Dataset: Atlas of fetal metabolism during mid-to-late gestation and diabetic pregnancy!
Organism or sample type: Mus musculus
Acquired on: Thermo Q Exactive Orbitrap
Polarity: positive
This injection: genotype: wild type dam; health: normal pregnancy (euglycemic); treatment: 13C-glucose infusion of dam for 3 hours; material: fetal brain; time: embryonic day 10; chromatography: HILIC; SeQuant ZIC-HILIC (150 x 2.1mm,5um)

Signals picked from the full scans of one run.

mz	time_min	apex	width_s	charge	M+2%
225.195	22.98	1.9e4	20	-	-
284.293	22.98	1.9e4	30	-	-
144.138	22.98	1.7e4	26	-	-
91.054	22.98	1.5e4	23	-	-
194.153	22.98	1.5e4	45	-	-
299.304	22.98	1.4e4	37	-	-
234.184	22.98	1.4e4	20	-	-
208.169	22.98	1.4e4	13	-	-
119.085	22.98	1.3e4	37	-	-
182.117	22.98	1.3e4	26	-	-
209.060	22.98	1.3e4	20	-	-
247.179	22.98	1.2e4	13	-	-
331.199	22.98	1.1e4	16	-	-
146.117	22.98	1.1e4	34	-	-
370.980	22.98	1.0e4	40	-	-
168.138	22.98	1.0e4	49	-	-
310.309	22.98	1.0e4	13	-	-
298.273	22.98	9.8e3	23	-	-
209.153	22.98	9.3e3	13	-	-
116.107	22.98	7.2e3	174	-	-
236.073	23.03	9.1e4	30	1	-
181.133	23.03	4.7e4	20	-	-
188.957	23.03	3.7e4	23	-	-
190.957	23.03	3.6e4	24	-	-
151.086	23.03	3.5e4	26	-	-
219.046	23.03	2.7e4	23	-	-
236.200	23.03	2.3e4	17	-	-
180.101	23.03	2.3e4	26	-	-
230.117	23.03	2.0e4	26	-	-
165.102	23.03	1.9e4	20	-	-
226.121	23.03	1.9e4	17	-	-
433.355	23.03	1.7e4	17	-	-
223.179	23.03	1.6e4	13	-	-
250.987	23.03	1.6e4	17	-	-
106.086	23.03	1.6e4	285	-	-
156.138	23.03	1.5e4	30	-	-
154.122	23.03	1.2e4	27	-	-
170.153	23.03	1.2e4	23	-	-
318.937	23.03	8.1e3	20	-	-
220.132	23.09	1.0e5	20	1	-
202.122	23.09	9.2e4	20	-	-
169.133	23.09	7.0e4	30	-	-
181.169	23.09	1.9e4	17	-	-
162.091	23.09	1.5e4	20	-	-
158.096	23.14	4.1e4	20	-	-
226.158	23.14	2.2e4	14	-	-
195.185	23.14	1.9e4	13	-	-
147.076	23.14	1.2e4	156	-	-
313.320	23.14	9.3e3	21	-	-
184.919	23.14	8.9e3	24	-	-
246.242	23.20	2.4e5	17	1	-
218.210	23.20	7.2e4	21	1	-
122.060	23.20	5.3e4	28	-	-
144.080	23.20	2.4e4	24	-	-
195.112	23.20	1.2e4	28	-	-
219.148	23.20	8.7e3	64	-	-
285.288	23.20	6.2e3	14	-	-
78.956	23.20	5.2e3	21	-	-
171.088	23.20	5.0e3	25	-	-
120.023	23.20	4.9e3	18	-	-
137.070	23.20	4.5e3	28	-	-
184.169	23.26	1.9e4	38	-	-
138.066	23.26	1.7e4	52	-	-
198.054	23.26	1.2e4	18	-	-
308.089	23.26	7.4e3	171	-	-
130.065	23.26	6.4e3	28	-	-
234.090	23.26	6.3e3	39	-	-
186.952	23.32	1.4e4	146	-	-
147.055	23.32	6.1e3	25	-	-
210.929	23.32	5.8e3	100	-	-
212.179	23.38	2.5e4	21	-	-
230.915	23.44	8.0e3	96	-	-
178.985	23.50	4.3e4	153	-	-
212.115	23.50	1.4e4	14	-	-
270.314	23.50	7.6e3	43	-	-
224.907	23.50	4.6e3	86	-	-
200.967	23.56	2.5e4	143	-	-
180.981	23.56	1.6e4	142	-	-
208.934	23.56	1.5e4	146	-	-
298.345	23.56	6.2e3	46	-	-
151.032	23.56	6.1e3	25	-	-
188.947	23.56	5.9e3	96	-	-
171.120	23.56	5.8e3	35	-	-
184.072	23.62	1.2e4	337	-	-
202.963	23.62	9.0e3	139	-	-
164.970	23.62	8.9e3	107	-	-
214.252	23.74	2.0e4	68	-	-
157.133	23.74	4.4e3	39	-	-
169.001	23.80	1.3e4	129	-	-
298.272	23.80	4.9e3	111	-	-
268.153	23.80	4.3e3	83	-	-
193.001	23.86	9.0e4	143	1	-
242.283	23.86	2.3e4	54	1	-
210.027	23.86	1.3e4	129	-	-
207.017	23.86	1.3e4	140	-	-
196.012	23.86	1.2e4	132	-	-
181.996	23.86	7.6e3	125	-	-
198.007	23.86	5.1e3	112	-	-
209.012	23.86	4.5e3	68	-	-
196.994	23.92	5.1e3	94	-	-
214.983	24.04	1.7e4	167	-	-
194.996	24.09	3.4e4	153	-	-
244.262	24.09	6.2e3	43	-	-
212.024	24.09	5.4e3	140	-	-
452.392	24.15	4.3e3	58	-	-
170.997	24.15	4.2e3	76	-	-
216.978	24.21	6.8e3	154	-	-
208.162	24.46	4.4e3	72	-	-
164.106	24.51	4.4e3	69	-	-
212.013	24.58	1.7e4	29	-	-
212.075	24.63	7.9e3	43	-	-
171.171	24.69	6.1e3	26	-	-
179.106	24.69	4.4e3	154	-	-
230.129	24.76	5.4e3	40	-	-
171.120	24.82	7.1e3	79	-	-
323.168	24.82	4.3e3	136	-	-
526.429	24.82	4.3e3	139	-	-
194.153	24.88	1.1e4	54	-	-
135.116	24.88	7.7e3	170	-	-
171.104	24.88	5.4e3	54	-	-
155.117	24.88	5.0e3	178	-	-
111.117	24.94	4.5e3	82	-	-
212.178	25.00	1.8e4	22	-	-
205.143	25.00	5.6e3	185	-	-
159.148	25.06	7.0e3	228	-	-
258.278	25.06	5.6e3	75	-	-
224.090	25.06	4.7e3	209	-	-
212.068	25.18	6.8e3	53	-	-
171.106	25.18	6.1e3	53	-	-
91.054	25.18	4.6e3	36	-	-
212.175	25.24	4.0e4	21	-	-
171.172	25.24	1.5e4	18	-	-
409.242	25.24	5.0e3	143	-	-
380.335	25.24	4.5e3	71	-	-
156.990	25.30	7.8e3	125	-	-
171.120	25.30	7.5e3	36	-	-
268.153	25.30	4.3e3	49	-	-
230.247	25.36	5.9e4	42	1	-
212.063	25.36	2.5e4	42	-	-
341.216	25.36	4.8e3	64	-	-
211.096	25.36	4.5e3	52	-	-
238.198	25.36	4.4e3	104	-	-
241.178	25.36	4.4e3	142	-	-
226.121	25.42	5.0e3	17	-	-
237.184	25.42	4.8e3	118	-	-
408.366	25.42	4.5e3	146	-	-
81.017	25.42	4.2e3	21	-	-
215.157	25.53	4.8e3	189	-	-
195.137	25.53	4.8e3	128	-	-
200.171	25.53	4.6e3	168	-	-
184.965	25.53	4.3e3	46	-	-
171.087	25.59	1.0e4	74	-	-
247.225	25.59	5.0e3	125	-	-
130.049	25.59	4.9e3	14	-	-
212.131	25.65	1.6e4	32	-	-
180.112	25.65	4.9e3	96	-	-
193.158	25.65	4.8e3	99	-	-
218.109	25.65	4.7e3	143	-	-
212.073	25.70	1.0e4	91	-	-
304.298	25.76	1.4e4	56	-	-
212.059	25.82	3.1e4	49	-	-
211.143	25.88	4.6e3	223	-	-
229.126	25.88	4.6e3	110	-	-
202.216	25.94	2.6e4	43	-	-
190.115	25.94	4.3e3	42	-	-
140.070	26.00	4.3e3	171	-	-
490.977	26.05	6.3e3	46	-	-
228.267	26.11	8.3e3	106	-	-
144.080	26.11	5.3e3	122	-	-
199.096	26.11	4.7e3	110	-	-
137.024	26.11	4.4e3	35	-	-
230.129	26.17	4.7e3	28	-	-
212.105	26.24	2.9e4	123	-	-
212.117	26.24	9.8e3	60	-	-
240.135	26.24	4.6e3	95	-	-
194.128	26.24	4.5e3	21	-	-
214.252	26.29	5.4e3	109	-	-
243.194	26.29	5.0e3	168	-	-
184.965	26.29	4.6e3	56	-	-
138.091	26.29	4.5e3	63	-	-
212.114	26.35	9.9e3	39	-	-
212.010	26.35	9.3e3	28	-	-
213.195	26.47	5.4e3	39	-	-
153.050	26.47	5.0e3	25	-	-
141.065	26.47	4.2e3	31	-	-
212.125	26.58	3.2e4	17	-	-
212.058	26.58	2.9e4	21	-	-
200.236	26.64	8.3e3	81	-	-
174.184	26.64	4.9e3	35	-	-
119.085	26.64	4.2e3	70	-	-
154.989	26.71	5.4e4	21	-	-
196.016	26.71	2.2e4	109	-	-
224.127	26.71	4.3e3	39	-	-
158.190	26.76	3.7e4	66	-	-
113.963	26.76	1.0e4	38	-	-
269.210	26.76	4.4e3	45	-	-
298.272	26.76	4.3e3	42	-	-
186.221	26.82	3.9e4	205	1	-
212.111	26.82	8.2e3	134	-	-
214.216	26.82	6.6e3	42	-	-
